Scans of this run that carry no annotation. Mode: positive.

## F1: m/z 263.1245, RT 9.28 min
MODERATE [10-30%]	90.9742	129.0011
MAJOR [>30%]	263.1254

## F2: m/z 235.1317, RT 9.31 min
MODERATE [10-30%]	147.1116
MAJOR [>30%]	173.1068	217.0932	235.1292

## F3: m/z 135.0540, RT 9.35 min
MAJOR [>30%]	121.0847	135.0538

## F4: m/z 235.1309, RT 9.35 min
MODERATE [10-30%]	222.8896	222.9460
MAJOR [>30%]	235.1299

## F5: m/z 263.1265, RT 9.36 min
MODERATE [10-30%]	222.1749
MAJOR [>30%]	151.1065	263.1274

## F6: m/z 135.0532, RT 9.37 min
MAJOR [>30%]	106.0669	121.0866	135.0528

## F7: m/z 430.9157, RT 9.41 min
MINOR [<10%]	90.8793	173.1615	186.8832	202.0542	267.0504	270.8600	294.9435	311.2931	311.3489	319.2951	320.3051	388.3279	390.3847	428.3329	428.7241
MODERATE [10-30%]	90.9759	362.9264	429.1236	429.2225	429.3274
MAJOR [>30%]	158.9620	226.9509

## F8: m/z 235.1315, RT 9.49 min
MODERATE [10-30%]	175.0750	193.1174	210.9050	216.1361
MAJOR [>30%]	92.8640	235.1280

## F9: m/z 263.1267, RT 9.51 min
MINOR [<10%]	164.8473
MODERATE [10-30%]	80.9491
MAJOR [>30%]	128.9471	223.1839	263.1295

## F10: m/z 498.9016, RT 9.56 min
MINOR [<10%]	430.9118
MODERATE [10-30%]	152.0982	159.9705	160.9657	184.8907	206.2372	221.1853	228.9500	252.8748	270.9780	292.9590	294.9449	319.2774	362.9203	363.0776	363.9329	429.9152	496.3092	497.2516
MAJOR [>30%]	90.9750	158.9644	226.9520

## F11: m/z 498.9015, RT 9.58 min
MINOR [<10%]	160.9630	226.0685	228.9695	265.0388	270.9219	467.9502	471.9427	492.7287
MODERATE [10-30%]	156.9859	294.9390	302.8411	362.9279	387.2352	430.9090	464.2275	464.7419	494.5448	496.3289	497.3130
MAJOR [>30%]	90.9777	158.9639	226.9516

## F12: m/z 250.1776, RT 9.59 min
MINOR [<10%]	235.1775
MODERATE [10-30%]	211.1297	235.1531	239.0301
MAJOR [>30%]	191.0605	250.1797

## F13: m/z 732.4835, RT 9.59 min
MODERATE [10-30%]	257.0696	282.1866	320.9066	430.9059	489.6652	575.3894	600.0213	631.9409	639.7695	697.9777	700.4923	721.7535	723.3038	727.0583	730.0861	730.4645	730.6182
MAJOR [>30%]	158.9629	226.9554	698.4860	698.9869	699.4833

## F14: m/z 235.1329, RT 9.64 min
MODERATE [10-30%]	85.9265	107.9644	193.1262	194.1308	199.8728	209.8785
MAJOR [>30%]	235.1310

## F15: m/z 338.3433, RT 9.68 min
MINOR [<10%]	199.1979
MODERATE [10-30%]	136.0061	167.1379	225.8866
MAJOR [>30%]	97.0656	98.1029	111.1218	135.0013	135.1145	144.9868	149.1302	165.0898	192.1814	268.9586	321.3421	322.3090	338.3479

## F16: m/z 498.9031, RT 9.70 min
MINOR [<10%]	176.9723	297.0040
MODERATE [10-30%]	90.9750	159.9608	217.2751	224.8181	226.9973	244.9027	252.8835	292.9698	293.9544	294.9392	312.9132	362.7411	404.8526	430.9160	434.3149	456.8537	474.0075
MAJOR [>30%]	158.9629	226.9522	362.9303

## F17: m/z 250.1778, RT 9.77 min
MODERATE [10-30%]	122.0934	160.0838	182.8918	188.9171	229.0782	231.0481
MAJOR [>30%]	250.1777

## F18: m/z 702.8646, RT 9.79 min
MINOR [<10%]	90.9781	138.9322	554.3458	566.9536	568.9714	605.0641	680.7661	690.9541	691.8327	699.9145	700.4904	700.5488
MODERATE [10-30%]	158.9622	158.9790	566.8847	567.8855
MAJOR [>30%]	226.9518	362.9247	430.9174	698.9832	699.4886	699.9889

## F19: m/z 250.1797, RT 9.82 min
MODERATE [10-30%]	249.1318	249.1601	249.9109	250.1154
MAJOR [>30%]	250.1756

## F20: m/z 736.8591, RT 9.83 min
MAJOR [>30%]	118.0142	158.9694	173.1173	226.9524	265.9696	277.1568	430.9097	430.9680	474.9256	634.9109	675.3873	692.1436	698.9946	699.9797	711.1086	712.4351	716.4807	733.3160	733.5583	734.0163	734.6631	734.9772

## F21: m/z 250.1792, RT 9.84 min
MODERATE [10-30%]	122.1179
MAJOR [>30%]	154.1982	250.1792

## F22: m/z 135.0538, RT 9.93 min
MODERATE [10-30%]	119.3835
MAJOR [>30%]	82.7772	129.2835	135.0526

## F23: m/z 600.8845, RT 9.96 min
MODERATE [10-30%]	90.9761	164.9364	175.1458	184.9308	242.9205	261.9013	266.9887	364.9066	364.9408	419.0200	432.9392	482.2564	498.8896	518.0657	557.6296	598.4400	599.3745
MAJOR [>30%]	158.9654	209.2501	226.9515	432.8564	566.8950

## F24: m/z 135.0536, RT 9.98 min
MODERATE [10-30%]	93.9712	115.9647	116.9558	121.0870
MAJOR [>30%]	117.9581	135.0534

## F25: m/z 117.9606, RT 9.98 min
MODERATE [10-30%]	80.9401	95.9442	98.9618	106.9889
MAJOR [>30%]	117.9617

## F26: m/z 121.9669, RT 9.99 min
MINOR [<10%]	101.0102
MAJOR [>30%]	81.0565	84.9576	100.0272	102.9665	103.9538	104.0024	121.9657

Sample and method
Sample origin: Homo sapiens
Mass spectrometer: maXis
Material: hand skin swab
Method: C18 reverse phase, ESI positive, maXis
Extract: ethanol-water (1:1)
Clinical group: healthy
Study: Trace detection of skin molecules on objects Volunteers 1-11 MS/MS Data
Tags: proteomics
MassIVE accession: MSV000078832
